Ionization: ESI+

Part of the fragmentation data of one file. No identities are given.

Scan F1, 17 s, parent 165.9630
mass	rel_int
90.507	89
115.963	100

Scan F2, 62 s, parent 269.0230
mass	rel_int
114.988	78
128.019	100
164.970	86
219.023	42

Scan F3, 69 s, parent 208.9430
mass	rel_int
150.112	31
158.943	100

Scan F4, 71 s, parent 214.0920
mass	rel_int
106.086	24
164.092	100

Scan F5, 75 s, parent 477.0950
mass	rel_int
116.071	100
161.092	23
204.087	15
214.051	23
222.097	6
427.095	16

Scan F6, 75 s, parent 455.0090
mass	rel_int
117.074	68
205.082	93
244.079	54
405.009	100

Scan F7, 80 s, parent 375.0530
mass	rel_int
306.102	23
325.053	100

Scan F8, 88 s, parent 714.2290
mass	rel_int
137.046	100
664.229	41

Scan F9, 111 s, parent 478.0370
mass	rel_int
94.065	3
136.076	27
147.044	5
165.055	31
182.081	100
428.037	25

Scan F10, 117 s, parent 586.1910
mass	rel_int
535.188	100
536.191	21

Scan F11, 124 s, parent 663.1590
mass	rel_int
307.083	100
307.585	25
308.084	13
613.159	6

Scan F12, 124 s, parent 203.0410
mass	rel_int
86.096	32
132.102	100
133.105	6
153.041	19

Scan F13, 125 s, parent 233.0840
mass	rel_int
119.049	58
183.084	100

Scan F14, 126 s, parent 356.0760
mass	rel_int
136.076	35
147.044	6
165.055	44
166.058	4
182.081	100
306.076	1

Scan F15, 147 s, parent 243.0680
mass	rel_int
157.083	100
170.065	45
193.068	41

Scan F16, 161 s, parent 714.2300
mass	rel_int
288.065	100
664.230	38

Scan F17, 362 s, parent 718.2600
mass	rel_int
334.132	100
335.135	7
344.100	20
346.111	13
413.091	17
667.257	49
668.260	15

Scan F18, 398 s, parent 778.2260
mass	rel_int
364.617	100
728.226	62

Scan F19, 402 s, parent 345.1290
mass	rel_int
179.064	43
295.129	100

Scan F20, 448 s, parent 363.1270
mass	rel_int
291.145	100
292.148	17
293.151	2

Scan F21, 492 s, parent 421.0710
mass	rel_int
221.012	67
371.071	100

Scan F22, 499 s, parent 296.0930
mass	rel_int
245.591	100
246.093	25

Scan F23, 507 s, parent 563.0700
mass	rel_int
92.026	1
136.047	28
137.049	2
153.055	100
154.058	9
175.037	53
176.040	5
240.063	1
248.052	7
257.057	2
305.102	3
324.076	9
327.084	6
328.087	1
343.049	1
359.021	2
481.108	6
482.111	2
510.061	1

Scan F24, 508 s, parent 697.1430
mass	rel_int
95.049	33
138.031	37
170.081	100
193.047	84
209.012	38
361.060	94
496.099	97
647.143	34

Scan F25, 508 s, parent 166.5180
mass	rel_int
105.034	88
116.518	100

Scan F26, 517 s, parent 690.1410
mass	rel_int
320.073	96
425.032	60
442.035	100
445.080	93
461.053	58
589.128	49
623.160	66
640.141	47

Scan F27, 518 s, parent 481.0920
mass	rel_int
290.011	98
431.092	100

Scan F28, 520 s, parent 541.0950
mass	rel_int
212.089	100
491.095	62

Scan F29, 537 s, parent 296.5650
mass	rel_int
146.060	100

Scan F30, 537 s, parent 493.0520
mass	rel_int
287.562	60
443.052	100

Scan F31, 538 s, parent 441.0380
mass	rel_int
91.054	2
117.057	9
118.065	100
119.068	9
147.063	52
168.042	18
169.045	2
313.095	1

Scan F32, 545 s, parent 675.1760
mass	rel_int
135.044	100
625.176	2

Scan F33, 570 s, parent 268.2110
mass	rel_int
174.185	27
218.211	100

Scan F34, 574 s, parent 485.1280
mass	rel_int
273.076	100
435.128	20

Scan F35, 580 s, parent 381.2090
mass	rel_int
309.227	44
331.209	100

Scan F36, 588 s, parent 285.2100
mass	rel_int
234.206	100
235.210	13

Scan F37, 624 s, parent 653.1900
mass	rel_int
157.047	48
286.124	18
289.118	9
307.129	41
313.095	100
603.190	38

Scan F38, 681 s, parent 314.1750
mass	rel_int
264.175	100

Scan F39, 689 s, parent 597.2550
mass	rel_int
175.037	100
547.255	6

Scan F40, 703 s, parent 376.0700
mass	rel_int
325.067	100
326.070	18

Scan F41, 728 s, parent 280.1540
mass	rel_int
179.104	100
230.154	62

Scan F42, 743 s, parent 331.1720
mass	rel_int
271.188	100
281.172	36

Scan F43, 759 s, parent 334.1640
mass	rel_int
266.152	100
284.164	55

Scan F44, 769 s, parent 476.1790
mass	rel_int
287.139	30
404.197	100
405.200	26
426.179	74

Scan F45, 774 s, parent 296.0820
mass	rel_int
149.023	23
177.055	18
245.078	100
246.082	11

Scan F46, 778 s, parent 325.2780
mass	rel_int
230.248	19
270.222	51
274.274	100
275.278	18

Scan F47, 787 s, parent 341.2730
mass	rel_int
290.269	100
291.273	18

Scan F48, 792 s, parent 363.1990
mass	rel_int
312.196	100
313.199	22

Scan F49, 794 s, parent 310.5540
mass	rel_int
260.323	67
260.554	100

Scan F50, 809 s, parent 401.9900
mass	rel_int
316.227	100
351.990	63

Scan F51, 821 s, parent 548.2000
mass	rel_int
202.086	98
498.200	100

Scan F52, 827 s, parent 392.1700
mass	rel_int
316.191	4
326.175	100
327.178	22
342.170	9

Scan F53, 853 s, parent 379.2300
mass	rel_int
311.146	83
329.230	100

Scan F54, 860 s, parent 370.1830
mass	rel_int
105.033	17
245.115	100
246.118	13
320.183	13

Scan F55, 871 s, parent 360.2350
mass	rel_int
288.220	100
310.235	1

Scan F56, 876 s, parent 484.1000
mass	rel_int
413.121	100
434.100	43

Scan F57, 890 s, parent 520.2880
mass	rel_int
311.126	100
470.288	40

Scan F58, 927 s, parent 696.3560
mass	rel_int
98.984	14
304.300	100
305.303	19
646.356	13

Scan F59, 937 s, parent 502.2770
mass	rel_int
302.157	26
452.277	100

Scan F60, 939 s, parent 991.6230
mass	rel_int
315.215	100
316.218	13
317.221	1
336.194	2
611.421	1
627.416	3
628.419	1

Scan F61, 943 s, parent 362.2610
mass	rel_int
235.169	3
312.261	100

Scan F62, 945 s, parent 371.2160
mass	rel_int
294.185	69
321.216	100

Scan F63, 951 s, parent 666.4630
mass	rel_int
279.232	3
296.201	100
297.204	23
302.211	17
303.215	4
319.225	29
335.198	3
615.459	2
